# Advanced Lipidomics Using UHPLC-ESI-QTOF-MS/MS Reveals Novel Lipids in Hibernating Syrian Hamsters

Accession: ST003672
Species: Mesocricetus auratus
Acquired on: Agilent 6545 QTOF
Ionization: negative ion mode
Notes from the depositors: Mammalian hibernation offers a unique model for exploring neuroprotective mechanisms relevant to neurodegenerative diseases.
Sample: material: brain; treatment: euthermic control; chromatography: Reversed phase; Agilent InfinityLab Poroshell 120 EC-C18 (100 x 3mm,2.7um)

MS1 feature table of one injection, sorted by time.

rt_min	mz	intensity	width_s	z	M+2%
11.92	732.576	5.3e3	5	1	-
11.92	1635.337	2.5e3	2	-	-
11.92	1538.233	2.3e3	2	1	82
11.92	670.597	1.8e3	3	-	-
11.92	874.822	1.7e3	3	-	-
11.92	1564.248	8.2e3	3	1	57
11.92	1086.857	3.2e3	3	1	-
11.92	1590.263	3.1e3	2	1	-
11.92	1134.856	2.7e3	3	1	-
11.92	1120.842	2.5e3	3	1	-
11.92	888.594	2.5e3	3	1	110
11.92	1100.873	2.3e3	3	1	-
11.92	1681.363	2.3e3	2	1	-
11.92	593.408	2.2e3	11	-	-
11.92	792.590	2.1e3	6	1	-
11.92	1148.873	1.8e3	3	1	-
11.92	648.593	1.8e3	4	-	-
11.92	771.456	1.5e3	17	1	-
11.92	895.688	1.4e3	3	-	-
11.92	1114.695	1.3e3	2	-	-
11.92	666.602	1.2e3	3	-	-
11.92	902.852	1.1e3	4	-	-
11.92	533.386	1.1e3	4	-	-
11.93	1035.696	8.2e3	3	-	-
11.93	940.619	8.1e3	4	1	-
11.93	1092.937	8.1e3	3	1	26
11.93	818.627	7.2e3	3	1	48
11.93	892.693	6.7e3	4	1	-
11.93	1064.906	6.0e3	3	1	35
11.93	972.671	4.4e3	3	1	-
11.93	896.644	3.8e3	3	1	-
11.93	1054.675	3.5e3	3	1	-
11.93	769.622	3.3e3	2	1	-
11.93	927.676	3.2e3	3	-	-
11.93	912.675	1.5e3	3	-	-
11.93	905.655	1.1e3	2	-	-
11.94	822.643	2.9e3	3	-	-
11.94	1117.699	2.3e3	3	-	-
11.94	661.539	2.2e3	9	-	-
11.94	1114.888	1.8e3	2	1	-
11.95	339.325	5.0e3	39	-	-
11.95	419.301	4.4e3	27	-	-
11.95	624.569	3.8e3	28	-	-
11.95	930.640	3.6e3	6	1	-
11.95	695.629	3.2e3	3	1	-
11.95	692.616	1.2e3	2	-	-
11.95	724.580	1.2e3	2	-	-
11.95	354.344	1.0e3	6	-	-
11.96	553.498	4.4e3	3	1	-
11.96	1610.332	4.3e3	2	1	-
11.96	684.612	3.9e3	3	-	-
11.96	894.690	2.8e3	4	-	-
11.96	1636.344	2.1e3	4	-	-
11.96	1191.780	1.5e3	3	-	-
11.97	1024.688	8.3e3	4	1	22
11.97	644.598	8.2e3	3	1	-
11.97	758.591	7.7e3	3	1	-
11.97	1084.932	5.4e3	3	1	-
11.97	1628.343	5.1e3	2	1	-
11.97	1050.703	4.9e3	4	1	-
11.97	964.667	4.8e3	3	1	-
11.97	986.660	4.8e3	3	1	-
11.97	1000.736	4.7e3	2	1	-
11.97	1602.324	4.5e3	2	1	-
11.97	854.589	4.5e3	4	1	-
11.97	1600.269	3.5e3	2	1	-
11.97	959.637	3.4e3	3	-	-
11.97	1056.900	3.3e3	3	1	-
11.97	1556.242	2.8e3	3	1	52
11.97	1110.948	2.8e3	3	1	-
11.97	1078.850	2.8e3	2	1	-
11.97	990.682	2.6e3	4	1	-
11.97	1082.916	2.5e3	3	1	-
11.97	1112.836	2.2e3	3	1	-
11.97	918.686	1.9e3	2	-	-
11.97	928.869	1.9e3	2	-	-
11.97	776.552	1.8e3	2	-	-
11.97	1072.684	1.8e3	4	-	-
11.97	1608.273	1.8e3	3	1	-
11.97	958.718	1.7e3	3	-	-
11.97	683.582	1.7e3	6	-	-
11.97	960.643	8.6e3	3	1	25
11.97	932.612	7.5e3	3	1	28
11.97	710.629	6.3e3	3	1	-
11.97	1582.258	3.9e3	3	1	49
11.97	1046.670	3.4e3	4	1	-
11.97	1570.257	3.1e3	2	1	-
11.97	1092.866	2.7e3	3	1	-
11.97	1126.850	2.7e3	3	1	-
11.97	1544.242	2.2e3	2	1	-
11.97	932.702	2.0e3	3	-	-
11.97	885.632	1.4e3	2	-	-
11.97	223.081	1.3e3	27	-	-
11.98	1026.752	6.2e3	3	1	-
11.98	1614.327	3.5e3	2	1	-
11.98	920.680	3.2e3	4	1	-
11.98	1104.869	2.8e3	5	1	90
11.98	1118.883	2.6e3	3	1	-
11.98	857.609	2.6e3	14	-	-
11.98	1640.344	2.6e3	2	1	-
